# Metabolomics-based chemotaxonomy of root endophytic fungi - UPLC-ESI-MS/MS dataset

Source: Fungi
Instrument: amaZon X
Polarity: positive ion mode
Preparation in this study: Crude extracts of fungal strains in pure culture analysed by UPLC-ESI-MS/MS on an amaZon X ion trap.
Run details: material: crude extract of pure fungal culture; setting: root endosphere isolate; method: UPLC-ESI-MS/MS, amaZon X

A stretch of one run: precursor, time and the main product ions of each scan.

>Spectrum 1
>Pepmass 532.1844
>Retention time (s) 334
| Peak m/z | height |
| --- | --- |
| 229.085 | 100 |
| 274.014 | 42 |
| 274.956 | 16 |
| 276.013 | 48 |
| 291.966 | 31 |
| 302.086 | 34 |
| 376.112 | 16 |
| 399.212 | 16 |
| 417.116 | 33 |
| 436.957 | 14 |
| 459.295 | 18 |
| 471.055 | 16 |
| 487.165 | 12 |
| 495.140 | 19 |
| 496.081 | 13 |
| 503.160 | 25 |
| 512.099 | 62 |
| 512.289 | 14 |
| 513.118 | 73 |
| 514.046 | 54 |
| 514.500 | 22 |
| 515.074 | 14 |

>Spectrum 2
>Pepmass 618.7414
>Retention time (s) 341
| Peak m/z | height |
| --- | --- |
| 269.037 | 31 |
| 269.936 | 16 |
| 297.017 | 19 |
| 313.000 | 15 |
| 325.106 | 31 |
| 357.041 | 17 |
| 380.986 | 14 |
| 481.080 | 100 |
| 482.076 | 15 |
| 488.146 | 66 |
| 512.943 | 46 |
| 525.865 | 15 |
| 547.292 | 18 |
| 557.049 | 46 |
| 558.060 | 16 |
| 575.188 | 14 |
| 580.834 | 18 |
| 581.850 | 17 |
| 591.399 | 16 |
| 600.801 | 45 |
| 601.026 | 14 |
| 601.961 | 40 |

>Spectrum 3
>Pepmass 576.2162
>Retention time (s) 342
| Peak m/z | height |
| --- | --- |
| 320.012 | 51 |
| 340.169 | 23 |
| 414.224 | 39 |
| 441.031 | 24 |
| 447.938 | 34 |
| 503.113 | 30 |
| 514.956 | 38 |
| 515.148 | 25 |
| 515.973 | 24 |
| 539.144 | 23 |
| 539.895 | 41 |
| 540.640 | 34 |
| 541.608 | 22 |
| 542.945 | 26 |
| 545.026 | 25 |
| 546.964 | 24 |
| 554.838 | 24 |
| 557.082 | 100 |
| 558.000 | 36 |
| 558.241 | 43 |
| 559.201 | 39 |
| 574.358 | 46 |

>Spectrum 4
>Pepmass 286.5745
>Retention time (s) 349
| Peak m/z | height |
| --- | --- |
| 159.078 | 7 |
| 187.141 | 6 |
| 188.834 | 4 |
| 192.053 | 5 |
| 204.986 | 21 |
| 210.210 | 4 |
| 213.175 | 7 |
| 216.866 | 5 |
| 217.123 | 4 |
| 222.956 | 7 |
| 238.095 | 9 |
| 245.064 | 12 |
| 249.040 | 4 |
| 252.859 | 7 |
| 257.988 | 5 |
| 258.944 | 100 |
| 259.954 | 5 |
| 262.884 | 10 |
| 267.056 | 25 |
| 267.948 | 7 |
| 268.965 | 4 |
| 269.267 | 9 |

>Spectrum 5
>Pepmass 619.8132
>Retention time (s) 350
| Peak m/z | height |
| --- | --- |
| 288.011 | 5 |
| 292.989 | 5 |
| 357.077 | 16 |
| 462.003 | 5 |
| 481.093 | 100 |
| 482.091 | 32 |
| 488.074 | 20 |
| 488.973 | 7 |
| 547.367 | 5 |
| 556.939 | 8 |
| 557.216 | 5 |
| 562.861 | 4 |
| 572.060 | 8 |
| 574.773 | 6 |
| 575.212 | 11 |
| 582.012 | 5 |
| 588.964 | 4 |
| 599.901 | 6 |
| 601.034 | 15 |
| 601.273 | 10 |
| 602.061 | 14 |
| 603.014 | 14 |

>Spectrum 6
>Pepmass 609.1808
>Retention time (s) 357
| Peak m/z | height |
| --- | --- |
| 282.913 | 100 |
| 283.945 | 11 |
| 354.933 | 3 |
| 492.859 | 2 |
| 561.429 | 2 |
| 562.958 | 2 |
| 570.066 | 2 |
| 576.928 | 12 |
| 577.900 | 3 |
| 588.991 | 2 |
| 589.854 | 4 |
| 592.006 | 3 |

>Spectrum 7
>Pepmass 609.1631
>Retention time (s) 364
| Peak m/z | height |
| --- | --- |
| 282.946 | 100 |
| 283.913 | 14 |
| 398.071 | 3 |
| 495.885 | 4 |
| 529.904 | 3 |
| 544.922 | 3 |
| 545.975 | 5 |
| 561.911 | 5 |
| 562.933 | 4 |
| 573.933 | 3 |
| 576.205 | 3 |
| 576.877 | 13 |
| 577.804 | 5 |
| 578.979 | 4 |
| 581.887 | 3 |
| 589.959 | 8 |
| 591.011 | 9 |
| 591.338 | 5 |
| 592.182 | 4 |
| 595.815 | 5 |
| 598.366 | 3 |
| 599.382 | 4 |

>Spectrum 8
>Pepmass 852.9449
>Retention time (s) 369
| Peak m/z | height |
| --- | --- |
| 380.313 | 2 |
| 398.282 | 19 |
| 399.258 | 7 |
| 706.376 | 100 |
| 707.372 | 46 |
| 708.388 | 11 |

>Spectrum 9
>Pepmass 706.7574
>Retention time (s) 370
| Peak m/z | height |
| --- | --- |
| 367.210 | 5 |
| 380.174 | 6 |
| 381.245 | 4 |
| 398.279 | 38 |
| 399.227 | 11 |
| 426.147 | 2 |
| 560.339 | 100 |
| 561.312 | 32 |
| 561.539 | 4 |
| 562.192 | 4 |

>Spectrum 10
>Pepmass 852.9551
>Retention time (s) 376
| Peak m/z | height |
| --- | --- |
| 380.261 | 3 |
| 398.296 | 27 |
| 399.331 | 7 |
| 560.279 | 3 |
| 561.357 | 3 |
| 706.387 | 100 |
| 706.619 | 9 |
| 707.376 | 53 |
| 708.345 | 14 |

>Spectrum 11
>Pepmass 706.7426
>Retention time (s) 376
| Peak m/z | height |
| --- | --- |
| 366.246 | 2 |
| 380.308 | 7 |
| 398.261 | 45 |
| 399.292 | 19 |
| 560.323 | 100 |
| 560.607 | 3 |
| 561.290 | 42 |
| 562.254 | 8 |
| 676.835 | 2 |

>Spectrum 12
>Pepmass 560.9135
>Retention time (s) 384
| Peak m/z | height |
| --- | --- |
| 207.943 | 7 |
| 233.147 | 7 |
| 253.088 | 7 |
| 366.202 | 7 |
| 380.220 | 15 |
| 398.283 | 100 |
| 399.318 | 25 |
| 400.303 | 7 |
| 497.711 | 7 |
| 498.986 | 14 |
| 515.056 | 7 |
| 517.065 | 9 |
| 523.006 | 7 |
| 526.909 | 17 |
| 527.073 | 8 |
| 528.931 | 11 |
| 529.926 | 9 |
| 530.995 | 9 |
| 540.911 | 9 |
| 541.105 | 9 |
| 542.036 | 11 |
| 543.177 | 19 |
